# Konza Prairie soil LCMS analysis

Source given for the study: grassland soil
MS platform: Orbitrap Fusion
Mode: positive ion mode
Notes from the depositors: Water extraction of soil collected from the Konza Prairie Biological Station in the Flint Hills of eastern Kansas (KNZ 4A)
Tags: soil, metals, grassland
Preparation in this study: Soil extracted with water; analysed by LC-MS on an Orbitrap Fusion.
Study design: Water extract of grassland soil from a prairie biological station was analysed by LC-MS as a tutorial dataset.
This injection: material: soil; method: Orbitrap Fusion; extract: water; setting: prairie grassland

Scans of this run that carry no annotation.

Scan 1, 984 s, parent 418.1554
m/z	INTENSITY [%]
61.0083	11
72.9320	13
90.8656	9
97.0036	32
114.8965	14
127.0335	33
132.9533	46
144.8862	100
286.2167	35
356.1151	10

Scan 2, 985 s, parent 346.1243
m/z	INTENSITY [%]
70.0239	86
125.1377	13
167.1272	14
184.9774	68
213.1660	14
223.0283	9
230.9312	100
241.0238	27
269.0625	16
311.1139	22

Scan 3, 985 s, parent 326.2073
m/z	INTENSITY [%]
85.9985	10
97.9212	5
116.0180	9
125.9705	6
165.0497	5
183.0679	39
211.0758	10
213.0168	100
229.2101	6
268.1939	3

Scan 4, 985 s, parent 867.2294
m/z	INTENSITY [%]
172.8970	10
218.9662	18
237.0154	6
243.1198	8
260.9060	9
278.9861	33
290.8850	100
320.9458	6
381.0636	29
381.8490	22

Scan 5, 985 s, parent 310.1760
m/z	INTENSITY [%]
69.9514	38
98.0747	17
115.9689	21
126.0129	12
149.0069	3
213.0860	100

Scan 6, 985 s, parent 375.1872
m/z	INTENSITY [%]
69.9425	46
86.0391	40
87.0333	22
133.0700	81
157.0751	33
185.0565	35
197.0411	66
212.9401	32
215.0288	100
288.1057	16

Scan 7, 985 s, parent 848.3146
m/z	INTENSITY [%]
69.0510	12
84.9683	60
97.0183	16
127.0780	100
127.9472	24
144.8777	55
145.9451	32
147.0302	20
224.0082	20
263.2528	35

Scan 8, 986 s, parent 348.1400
m/z	INTENSITY [%]
83.9449	44
85.9778	44
101.9596	37
195.0455	34
197.1290	37
201.0852	83
204.8332	31
226.8863	52
245.0605	100
247.0088	31

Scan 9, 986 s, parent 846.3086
m/z	INTENSITY [%]
68.8994	8
84.9174	65
96.9962	15
109.0152	6
126.9612	100
144.1654	8
144.9260	89
162.9448	10
223.0013	10
252.9036	7

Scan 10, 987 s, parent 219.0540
m/z	INTENSITY [%]
94.9540	40
109.0988	36
128.9796	32
131.1272	51
140.9812	62
142.9367	30
159.0110	48
187.1570	32
201.0488	32
202.9294	100

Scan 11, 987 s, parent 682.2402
m/z	INTENSITY [%]
84.9850	52
91.0544	15
96.9416	40
126.9503	63
133.0354	11
144.9670	81
162.9735	27
179.1503	19
286.9266	17
305.1081	100

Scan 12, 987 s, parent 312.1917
m/z	INTENSITY [%]
69.9575	50
72.0408	10
115.9826	15
169.0303	19
213.0287	100
225.0557	4
267.2187	3
